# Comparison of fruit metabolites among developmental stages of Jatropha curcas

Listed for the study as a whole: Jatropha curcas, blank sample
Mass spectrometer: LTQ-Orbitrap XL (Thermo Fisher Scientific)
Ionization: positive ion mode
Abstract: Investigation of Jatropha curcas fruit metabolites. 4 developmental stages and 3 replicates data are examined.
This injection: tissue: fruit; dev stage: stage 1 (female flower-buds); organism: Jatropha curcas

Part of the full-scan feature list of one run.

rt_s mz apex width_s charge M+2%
725 165.054 2.0e5 8 - -
725 318.166 9.6e4 10 - -
725 237.090 6.8e4 10 - -
725 258.145 5.8e4 13 - -
727 233.150 2.1e5 9 - -
727 233.113 1.6e5 11 - -
727 532.187 1.5e5 17 1 -
727 304.150 6.4e4 8 - -
727 303.166 5.8e4 9 - -
729 165.055 5.6e5 7 1 -
729 182.085 1.0e5 9 - -
729 446.152 1.0e5 9 - -
729 182.077 8.2e4 11 - -
729 696.234 7.1e4 9 - -
730 241.155 5.3e5 36 1 -
730 177.034 2.8e5 12 - -
730 136.076 1.7e5 11 - -
730 300.108 1.7e5 14 1 -
730 246.145 8.9e4 9 - -
730 209.024 7.2e4 25 - -
730 643.234 7.0e4 7 - -
730 200.121 6.5e4 9 - -
732 357.166 1.7e5 7 - -
732 304.187 1.3e5 9 - -
732 149.081 6.3e4 12 - -
734 403.135 9.4e4 12 - -
734 338.145 8.7e4 9 - -
734 376.171 8.0e4 9 - -
734 704.224 7.4e4 22 1 -
734 264.101 6.2e4 9 - -
734 224.055 6.1e4 10 - -
736 130.086 2.4e5 10 - -
736 221.150 1.8e5 12 - -
736 534.203 1.6e5 10 1 -
736 648.271 1.3e5 7 - -
736 133.099 1.0e5 9 - -
736 517.176 8.9e4 10 - -
736 464.176 8.6e4 9 - -
736 198.074 7.9e4 12 - -
736 517.203 6.9e4 7 - -
736 386.113 6.4e4 7 - -
736 264.108 5.9e4 10 - -
736 284.640 5.8e4 10 - -
737 145.050 4.3e5 5 - -
737 206.102 3.4e5 10 - -
737 315.071 2.1e5 12 1 -
737 260.160 9.0e4 12 - -
737 236.113 7.9e4 10 - -
737 290.171 7.3e4 9 - -
737 163.595 6.1e4 5 - -
739 333.082 1.1e5 12 - -
739 288.203 1.1e5 9 - -
739 626.229 1.0e5 7 - -
739 132.066 9.9e4 9 - -
739 164.074 7.9e4 9 - -
739 121.602 7.1e4 11 - -
739 475.203 6.1e4 9 - -
741 512.161 3.8e5 9 1 -
741 121.520 7.4e4 11 - -
741 573.240 6.1e4 9 - -
741 159.113 5.7e4 9 - -
743 163.060 4.2e5 9 1 -
743 233.024 3.1e5 11 1 -
743 452.085 2.3e5 11 1 -
743 127.039 1.8e5 9 - -
743 446.152 8.5e4 7 - -
743 349.071 7.5e4 7 - -
743 245.149 7.3e4 14 - -
744 342.139 6.4e4 11 - -
744 303.029 6.0e4 7 - -
746 228.008 1.9e5 13 - -
746 472.112 1.6e5 9 2 -
746 268.089 7.3e4 7 - -
748 269.101 4.1e5 7 - -
748 253.128 3.8e5 9 - -
748 270.155 3.4e5 9 1 -
748 136.061 2.0e5 7 - -
748 136.062 1.4e5 7 - -
748 220.081 1.1e5 20 - -
750 350.661 2.4e5 9 2 -
750 666.245 1.3e5 9 - -
750 649.218 1.1e5 9 - -
750 1124.681 8.4e4 38 - -
750 304.150 7.3e4 9 - -
750 207.086 6.9e4 17 - -
752 318.166 1.2e5 9 - -
752 237.087 1.1e5 9 - -
754 358.171 2.8e5 7 - -
754 353.155 1.6e5 9 - -
754 269.081 1.3e5 21 - -
754 179.091 1.2e5 7 - -
754 139.050 7.8e4 9 - -
754 230.642 6.8e4 7 - -
754 161.081 6.7e4 7 - -
755 384.098 1.8e5 8 3 -
755 250.050 1.4e5 22 - -
755 227.035 6.9e4 48 - -
755 235.081 6.6e4 9 - -
755 576.725 6.3e4 8 - -
757 149.081 2.6e5 22 - -
